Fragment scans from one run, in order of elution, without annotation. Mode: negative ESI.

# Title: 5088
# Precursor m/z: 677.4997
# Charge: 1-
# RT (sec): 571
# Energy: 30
n	m/z	rel. int.
1	95.0018	86
2	110.9306	87
3	121.0297	94
4	132.1481	86
5	144.9590	86
6	149.0513	87
7	287.8831	80
8	325.0615	94
9	646.2398	100

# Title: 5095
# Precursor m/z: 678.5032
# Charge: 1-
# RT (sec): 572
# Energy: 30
n	m/z	rel. int.
1	115.1218	73
2	238.9866	92
3	240.8411	72
4	257.7909	76
5	288.2445	89
6	344.9431	73
7	386.1924	81
8	401.7261	66
9	406.3381	81
10	450.8047	100
11	484.4799	76
12	513.3750	73
13	658.5208	79

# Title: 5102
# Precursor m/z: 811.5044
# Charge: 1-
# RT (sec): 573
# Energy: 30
n	m/z	rel. int.
1	100.9334	80
2	102.9321	8
3	116.8612	5
4	148.8091	12
5	148.8172	17
6	148.8251	18
7	148.8340	32
8	148.8424	16
9	148.8506	12
10	148.8588	11
11	148.8743	6
12	152.9958	7
13	158.9753	31
14	253.0910	6
15	255.2339	23
16	277.2172	100
17	308.9050	6
18	361.1117	6
19	445.7399	6
20	612.7925	6
21	685.5179	7
22	743.4861	31
23	764.6200	7
24	798.8168	6

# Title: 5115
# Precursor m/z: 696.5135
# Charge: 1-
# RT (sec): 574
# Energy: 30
n	m/z	rel. int.
1	97.0963	18
2	239.2019	33
3	277.2170	100
4	281.2492	32
5	282.2530	23
6	320.0620	26
7	406.0479	25
8	406.0771	23
9	482.7108	22
10	517.0258	21
11	572.2460	18
12	619.9954	20
13	659.4132	23

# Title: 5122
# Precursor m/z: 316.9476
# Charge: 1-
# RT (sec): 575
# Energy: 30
n	m/z	rel. int.
1	112.9854	100

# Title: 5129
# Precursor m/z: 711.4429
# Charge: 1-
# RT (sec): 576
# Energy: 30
n	m/z	rel. int.
1	112.9854	69
2	146.9591	11
3	146.9677	12
4	155.8419	11
5	251.2021	19
6	253.2173	44
7	254.2199	26
8	277.2167	94
9	278.2209	59
10	279.2326	97
11	280.2364	18
12	295.2273	100
13	313.2393	14
14	349.0751	12
15	368.2859	13
16	437.8379	10
17	575.4702	34
18	597.4502	52

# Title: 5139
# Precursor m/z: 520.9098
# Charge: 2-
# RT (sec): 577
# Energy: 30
n	m/z	rel. int.
1	76.4337	2
2	96.8936	2
3	98.7559	1
4	101.5518	1
5	112.9854	100
6	162.3752	1
7	173.4823	5
8	173.4921	7
9	179.0144	2
10	180.4161	1
11	180.9728	42
12	248.9603	58
13	278.3861	2
14	316.9471	8
15	332.3638	2
16	758.7587	2
17	848.6646	2
18	1020.7450	2

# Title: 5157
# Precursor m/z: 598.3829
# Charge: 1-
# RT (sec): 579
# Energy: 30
n	m/z	rel. int.
1	151.0400	17
2	179.0355	12
3	195.0297	100
4	196.0331	36
5	409.9581	6
6	420.3569	15
7	482.5039	7
8	598.3834	79

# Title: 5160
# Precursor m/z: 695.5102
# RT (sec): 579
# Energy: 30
n	m/z	rel. int.
1	92.9062	35
2	281.2483	100
3	311.2226	41
4	339.7141	29
5	355.3210	58
6	423.3096	36
7	681.1702	30

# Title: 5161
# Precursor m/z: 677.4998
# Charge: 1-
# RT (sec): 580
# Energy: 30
n	m/z	rel. int.
1	95.0691	15
2	128.3210	15
3	150.0027	18
4	173.4874	100
5	234.9046	18

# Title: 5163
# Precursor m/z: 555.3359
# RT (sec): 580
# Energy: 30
n	m/z	rel. int.
1	79.9570	4
2	79.9842	4
3	210.8108	3
4	250.1910	3
5	267.2715	3
6	329.8530	4
7	339.3266	39
8	349.9937	3
9	555.3356	100

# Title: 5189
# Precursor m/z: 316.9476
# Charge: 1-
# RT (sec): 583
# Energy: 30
n	m/z	rel. int.
1	112.9854	100

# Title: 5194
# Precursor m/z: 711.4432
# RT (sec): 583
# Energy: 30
n	m/z	rel. int.
1	81.9042	5
2	112.9855	37
3	150.1033	5
4	196.0382	5
5	231.0611	5
6	249.7203	5
7	249.7393	5
8	251.2020	13
9	252.2061	8
10	253.2173	41
11	254.2207	29
12	277.2171	100
13	278.2208	61
14	279.2328	38
15	280.2365	11
16	295.2272	25
17	313.2379	5
18	575.4719	9
19	597.4494	23
20	617.3730	6

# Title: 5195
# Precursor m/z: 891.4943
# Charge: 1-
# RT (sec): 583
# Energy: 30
n	m/z	rel. int.
1	112.9851	3
2	124.0287	3
3	127.0512	4
4	145.0612	7
5	281.2493	4
6	288.1981	3
7	405.2737	3
8	409.4470	5
9	445.2675	4
10	669.5143	3
11	687.5311	100
12	701.6397	3

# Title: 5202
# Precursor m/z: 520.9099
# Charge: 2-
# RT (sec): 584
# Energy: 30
n	m/z	rel. int.
1	105.1982	2
2	112.9854	100
3	173.4872	16
4	175.5778	2
5	180.9729	34
6	221.1612	2
7	248.9605	64
8	316.9475	5
9	406.3164	2
10	702.7515	2
11	728.5822	2

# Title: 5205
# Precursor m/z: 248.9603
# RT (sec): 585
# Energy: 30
n	m/z	rel. int.
1	112.9854	100
2	115.3926	2
3	120.4532	2
4	132.6027	2
5	150.3431	3
6	159.3425	3
7	173.4875	28
8	213.2403	3

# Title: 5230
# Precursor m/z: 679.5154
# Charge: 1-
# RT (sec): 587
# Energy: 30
n	m/z	rel. int.
1	148.8112	48
2	148.8195	64
3	148.8277	100
4	148.8369	85
5	148.8453	69
6	148.8539	54
7	224.9938	20
8	469.0808	24

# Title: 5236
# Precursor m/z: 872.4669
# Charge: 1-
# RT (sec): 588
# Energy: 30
n	m/z	rel. int.
1	112.9850	2
2	140.0115	2
3	196.0378	2
4	277.2171	100
5	279.2327	64
6	458.2685	1
7	474.2636	2
8	476.2774	6
9	736.4914	18

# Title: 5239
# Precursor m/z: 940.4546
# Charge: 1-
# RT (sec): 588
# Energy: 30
n	m/z	rel. int.
1	112.9854	16
2	132.1075	2
3	135.1662	2
4	140.0118	2
5	144.1801	2
6	277.2172	100
7	279.2328	66
8	297.2921	2
9	474.2627	2
10	476.2774	5
11	514.3688	2
12	518.5781	2
13	736.4927	29

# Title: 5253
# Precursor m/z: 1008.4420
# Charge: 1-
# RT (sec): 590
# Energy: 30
n	m/z	rel. int.
1	112.9856	41
2	255.9548	9
3	277.2172	100
4	279.2325	69
5	280.8980	10
6	326.0858	10
7	736.4918	88
8	825.3339	9
9	982.3038	9

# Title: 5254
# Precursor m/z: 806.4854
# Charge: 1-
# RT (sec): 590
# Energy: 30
n	m/z	rel. int.
1	81.0259	6
2	192.0343	5
3	275.0698	6
4	277.2171	100
5	278.2207	87
6	279.2208	19
7	279.2331	39
8	280.2361	69
9	281.2391	21
10	292.9138	6
11	550.2410	5
12	581.0768	6
13	738.4974	9

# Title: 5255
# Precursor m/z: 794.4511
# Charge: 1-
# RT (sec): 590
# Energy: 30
n	m/z	rel. int.
1	119.1096	4
2	196.0389	5
3	271.0590	5
4	277.2171	100
5	279.2328	73
6	429.8768	4
7	476.2799	9
8	736.4952	13

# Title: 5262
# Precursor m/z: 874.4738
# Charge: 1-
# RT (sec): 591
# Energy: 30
n	m/z	rel. int.
1	112.1078	17
2	148.8099	31
3	148.8188	41
4	148.8277	67
5	148.8371	79
6	148.8462	41
7	148.8543	27
8	148.8628	18
9	149.1188	19
10	250.1624	21
11	255.9788	17
12	267.8515	18
13	277.2167	100
14	278.2207	91
15	279.2341	52
16	280.2372	62
17	308.8061	17
18	386.3303	19
19	453.3735	20
20	485.2982	17
21	643.7084	17
22	667.1669	19
23	726.9801	19
24	738.4990	42
25	770.6757	18

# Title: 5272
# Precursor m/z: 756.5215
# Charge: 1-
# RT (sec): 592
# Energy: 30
n	m/z	rel. int.
1	127.0507	17
2	144.1220	10
3	156.0095	10
4	279.2328	30
5	293.2115	30
6	293.8254	9
7	295.2268	13
8	314.2073	10
9	367.1819	11
10	409.4019	11
11	537.0001	10
12	543.0378	9
13	561.4136	11
14	623.5196	11
15	639.3928	10
16	688.5364	100
17	715.6235	11

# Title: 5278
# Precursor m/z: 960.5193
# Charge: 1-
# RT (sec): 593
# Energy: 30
n	m/z	rel. int.
1	83.0883	2
2	83.8887	1
3	93.9073	2
4	95.0336	1
5	112.9854	100
6	148.8099	2
7	148.8159	3
8	148.8220	3
9	148.8273	3
10	148.8341	8
11	148.8401	2
12	148.8456	3
13	148.8516	2
14	180.9728	3
15	258.0700	2
16	277.2165	4
17	330.8796	1
18	384.1917	2
19	561.6312	1

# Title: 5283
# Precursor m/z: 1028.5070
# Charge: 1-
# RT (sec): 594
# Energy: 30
n	m/z	rel. int.
1	92.0822	4
2	100.9589	4
3	106.0057	4
4	112.9854	100
5	180.9725	6
6	248.9597	4
7	287.1614	5
8	352.6783	5
9	358.1038	5
10	397.9069	4
11	443.4792	4
12	470.4481	4
13	689.1114	4
14	690.3658	4

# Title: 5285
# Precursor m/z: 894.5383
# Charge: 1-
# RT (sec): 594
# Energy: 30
n	m/z	rel. int.
1	112.9853	100
2	113.0575	5
3	113.9886	11
4	114.9896	8
5	136.1588	5
6	181.9099	5
7	190.0569	5
8	406.4607	5
9	656.8279	6
10	781.4950	5

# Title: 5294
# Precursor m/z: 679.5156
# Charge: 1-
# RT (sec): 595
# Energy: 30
n	m/z	rel. int.
1	140.8253	18
2	148.8108	38
3	148.8201	57
4	148.8287	100
5	148.8388	83
6	148.8477	56
7	148.8566	30
8	218.2111	18
9	220.8160	19
10	233.1345	19
11	277.7362	21
12	295.0866	23
13	366.7700	20
14	436.6988	21
15	566.1666	19

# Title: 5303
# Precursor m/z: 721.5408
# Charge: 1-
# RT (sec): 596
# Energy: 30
n	m/z	rel. int.
1	78.9585	4
2	168.0429	17
3	169.0460	3
4	188.1362	1
5	219.2722	1
6	236.9357	1
7	247.2079	1
8	282.2328	1
9	285.7159	1
10	407.3571	1
11	518.8195	1
12	659.5121	5
13	660.5153	10
14	661.5193	100
15	661.5865	2
16	709.0880	1

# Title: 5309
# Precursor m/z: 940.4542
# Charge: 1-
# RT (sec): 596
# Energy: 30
n	m/z	rel. int.
1	75.9105	8
2	100.9391	9
3	112.9852	14
4	187.2157	10
5	277.2168	100
6	279.2329	85
7	298.3481	9
8	302.7569	9
9	322.1640	11
10	499.7200	12
11	736.4922	35

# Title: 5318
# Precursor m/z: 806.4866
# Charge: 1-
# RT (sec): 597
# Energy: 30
n	m/z	rel. int.
1	81.1012	10
2	277.2172	100
3	278.2036	14
4	278.2207	98
5	279.2353	50
6	280.2364	75
7	281.2373	12
8	306.2769	11
9	343.1878	12
10	538.4783	12
11	657.9048	11

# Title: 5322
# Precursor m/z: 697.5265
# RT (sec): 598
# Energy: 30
n	m/z	rel. int.
1	103.0957	46
2	104.1375	52
3	115.8626	54
4	160.0570	52
5	160.0645	49
6	191.8724	64
7	213.2451	50
8	249.7245	49
9	264.8683	58
10	279.2328	100
11	280.2373	73
12	284.3441	54
13	400.0892	50
14	449.9546	52
15	602.5718	49
16	603.1364	52
17	628.4271	57
18	661.5190	64

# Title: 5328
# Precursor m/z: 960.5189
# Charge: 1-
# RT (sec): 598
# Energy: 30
n	m/z	rel. int.
1	101.8871	1
2	112.9854	100
3	147.1772	1
4	180.9730	2
5	277.2179	2
6	279.2330	3
7	534.9114	2
8	721.5665	2
9	764.3628	2

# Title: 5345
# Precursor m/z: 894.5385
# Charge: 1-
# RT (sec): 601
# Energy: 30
n	m/z	rel. int.
1	112.9854	100
2	113.9885	10
3	220.8974	6
4	279.8765	6
5	297.7957	5
6	393.4339	6
7	405.6921	6
8	474.9810	6
9	510.2453	6
10	828.8476	6

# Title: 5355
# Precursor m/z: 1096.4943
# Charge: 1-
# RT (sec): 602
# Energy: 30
n	m/z	rel. int.
1	112.9855	100
2	125.1257	7
3	137.9701	6
4	148.8134	13
5	148.8222	18
6	148.8311	37
7	148.8404	23
8	148.8488	24
9	148.8568	12
10	148.8662	9
11	148.8735	8
12	169.8482	8
13	172.1531	7
14	180.9729	23
15	188.1609	8
16	281.7611	7
17	325.0262	7
18	767.6974	8

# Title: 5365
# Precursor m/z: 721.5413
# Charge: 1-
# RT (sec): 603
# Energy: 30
n	m/z	rel. int.
1	78.9585	3
2	121.1116	2
3	168.0428	18
4	169.0458	5
5	170.0475	2
6	257.7643	2
7	574.5095	2
8	659.5139	6
9	660.5156	9
10	661.4543	3
11	661.5195	100

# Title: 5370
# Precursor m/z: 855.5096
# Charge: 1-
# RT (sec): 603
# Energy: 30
n	m/z	rel. int.
1	112.9854	100
2	157.1808	6
3	194.1298	6
4	235.9250	7
5	317.3091	6
6	377.7806	7
7	407.0784	6
8	556.8813	7
9	641.1490	7
10	659.5131	26
11	690.9386	7

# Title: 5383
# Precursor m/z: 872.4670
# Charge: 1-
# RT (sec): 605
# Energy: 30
n	m/z	rel. int.
1	102.9312	4
2	112.9850	5
3	143.0254	6
4	259.1537	5
5	262.2222	4
6	277.2174	100
7	279.2328	72
8	308.3237	4
9	543.8742	5
10	581.3025	4
11	637.8605	5
12	719.9096	5
13	736.4918	22
14	839.7572	5

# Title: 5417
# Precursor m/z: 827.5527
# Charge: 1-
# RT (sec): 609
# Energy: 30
n	m/z	rel. int.
1	102.0314	9
2	112.1334	10
3	112.9853	26
4	277.2174	53
5	278.2204	89
6	279.2325	74
7	280.2373	100
8	281.2389	28
9	314.9767	9
10	473.9152	10

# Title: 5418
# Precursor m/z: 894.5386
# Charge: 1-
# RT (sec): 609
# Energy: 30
n	m/z	rel. int.
1	111.0725	12
2	112.9854	100
3	180.9597	11
4	212.9197	12
5	279.2344	13
6	738.4904	15
7	795.3082	17
8	878.0318	15

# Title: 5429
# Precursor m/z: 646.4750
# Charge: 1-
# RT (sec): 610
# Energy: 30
n	m/z	rel. int.
1	94.9912	6
2	100.9530	5
3	140.0114	11
4	171.1021	9
5	180.9859	5
6	277.2170	6
7	278.2201	8
8	279.2321	12
9	280.2362	10
10	281.2484	100
11	282.2518	87
12	295.1733	6
13	295.2276	94
14	296.2312	81
15	297.2432	10
16	298.2462	12
17	309.7986	5
18	313.2381	10
19	314.2411	12
20	453.7413	5
21	473.3686	6
22	488.0493	6
23	503.0316	5
24	578.4883	15
25	600.4699	57

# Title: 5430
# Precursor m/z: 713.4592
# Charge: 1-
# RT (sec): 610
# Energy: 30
n	m/z	rel. int.
1	112.9854	69
2	124.0390	6
3	212.1495	6
4	212.8928	6
5	215.2217	6
6	216.0033	6
7	238.9683	6
8	253.2175	64
9	254.2205	54
10	279.2328	100
11	280.2360	73
12	281.2483	65
13	295.2275	79
14	313.2382	10
15	322.9441	7
16	332.7785	7
17	335.2195	9
18	338.1802	7
19	407.4534	6
20	454.4710	6
21	491.5105	7
22	510.6956	6
23	577.4828	27
24	599.4654	54
25	645.4666	6

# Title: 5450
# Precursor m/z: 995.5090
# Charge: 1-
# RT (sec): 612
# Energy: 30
n	m/z	rel. int.
1	146.1551	7
2	150.0291	6
3	157.1368	7
4	198.1417	7
5	241.0119	27
6	277.2173	12
7	279.2331	7
8	281.2479	7
9	283.2636	21
10	406.8306	7
11	581.3108	16
12	768.4350	8
13	859.5338	100

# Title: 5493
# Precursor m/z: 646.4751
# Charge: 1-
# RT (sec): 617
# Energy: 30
n	m/z	rel. int.
1	78.9586	20
2	104.8616	5
3	116.8915	6
4	140.0117	100
5	171.1026	8
6	184.9774	6
7	201.9362	5
8	220.8620	6
9	277.1223	19
10	277.2180	15
11	278.1256	10
12	278.2204	7
13	281.2485	71
14	282.2520	71
15	295.2278	72
16	296.2312	63
17	313.2372	12
18	314.2413	7
19	578.4884	20
20	600.4689	39

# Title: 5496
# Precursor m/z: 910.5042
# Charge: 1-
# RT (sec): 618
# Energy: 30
n	m/z	rel. int.
1	112.8568	4
2	112.9855	100
3	151.1806	5
4	168.1726	4
5	281.2502	4
6	408.1162	4
7	408.1870	5
8	873.2974	4
9	888.1003	4

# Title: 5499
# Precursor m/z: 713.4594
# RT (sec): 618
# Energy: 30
n	m/z	rel. int.
1	78.9587	3
2	112.9855	14
3	140.0116	15
4	148.8118	3
5	148.8176	4
6	148.8234	4
7	148.8288	6
8	148.8362	7
9	148.8418	4
10	148.8475	3
11	196.0379	7
12	251.2016	4
13	253.2173	64
14	254.2207	43
15	255.2327	31
16	256.2360	18
17	277.2172	77
18	278.2206	62
19	279.2328	100
20	280.2363	81
21	281.2486	18
22	282.2527	3
23	295.2275	17
24	313.2385	3
25	452.2761	3
26	577.4836	8
27	599.4662	12
28	645.4987	32

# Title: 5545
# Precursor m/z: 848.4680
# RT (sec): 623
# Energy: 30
n	m/z	rel. int.
1	103.0418	2
2	111.9186	3
3	112.9854	3
4	161.9692	3
5	223.0017	3
6	241.0124	5
7	255.2327	34
8	269.2490	5
9	270.2524	4
10	277.2172	100
11	279.2327	11
12	280.2362	4
13	407.7445	3
14	452.2785	9
15	680.2762	3
16	712.4916	27
17	788.5730	3

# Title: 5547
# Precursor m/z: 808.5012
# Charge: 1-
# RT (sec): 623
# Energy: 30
n	m/z	rel. int.
1	108.9274	1
2	125.9846	1
3	140.0114	2
4	148.8087	1
5	148.8195	2
6	148.8298	5
7	148.8400	4
8	148.8496	3
9	148.8599	2
10	152.9957	1
11	174.1909	1
12	277.2177	1
13	279.2328	93
14	279.2584	2
15	280.2362	100
16	281.2391	39
17	283.2640	5
18	301.2179	2
19	382.1143	1
20	393.1114	1
21	417.7216	1
22	437.2678	1
23	476.2798	1
24	477.2828	3
25	478.2834	3
26	687.9847	1
27	740.5147	13

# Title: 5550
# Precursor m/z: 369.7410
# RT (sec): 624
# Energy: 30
n	m/z	rel. int.
1	93.9941	5
2	153.0723	5
3	210.1092	5
4	291.2946	5
5	293.9765	6
6	298.8028	6
7	323.3318	100

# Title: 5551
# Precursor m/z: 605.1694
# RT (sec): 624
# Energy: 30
n	m/z	rel. int.
1	119.1490	76
2	255.0529	76
3	340.0768	79
4	383.6694	83
5	429.4526	74
6	593.1855	100

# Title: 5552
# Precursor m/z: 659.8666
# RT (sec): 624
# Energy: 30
n	m/z	rel. int.
1	78.8750	11
2	78.9586	26
3	100.0454	11
4	140.0116	100
5	261.0584	10
6	308.2448	8
7	422.9183	10
8	605.1951	11

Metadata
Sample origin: Helicoverpa armigera
Acquired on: Thermo Fusion Tribrid Orbitrap
Study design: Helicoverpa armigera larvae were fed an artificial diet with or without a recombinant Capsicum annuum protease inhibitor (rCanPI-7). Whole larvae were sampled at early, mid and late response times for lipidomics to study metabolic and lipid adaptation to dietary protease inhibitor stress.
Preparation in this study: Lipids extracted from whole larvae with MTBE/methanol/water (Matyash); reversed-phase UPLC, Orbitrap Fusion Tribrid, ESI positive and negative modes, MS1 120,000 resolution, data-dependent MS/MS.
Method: negative mode
Treatment: artificial diet (control)
Medium: artificial diet
Time: early response (0.5-6 h)
Material: whole larvae
Data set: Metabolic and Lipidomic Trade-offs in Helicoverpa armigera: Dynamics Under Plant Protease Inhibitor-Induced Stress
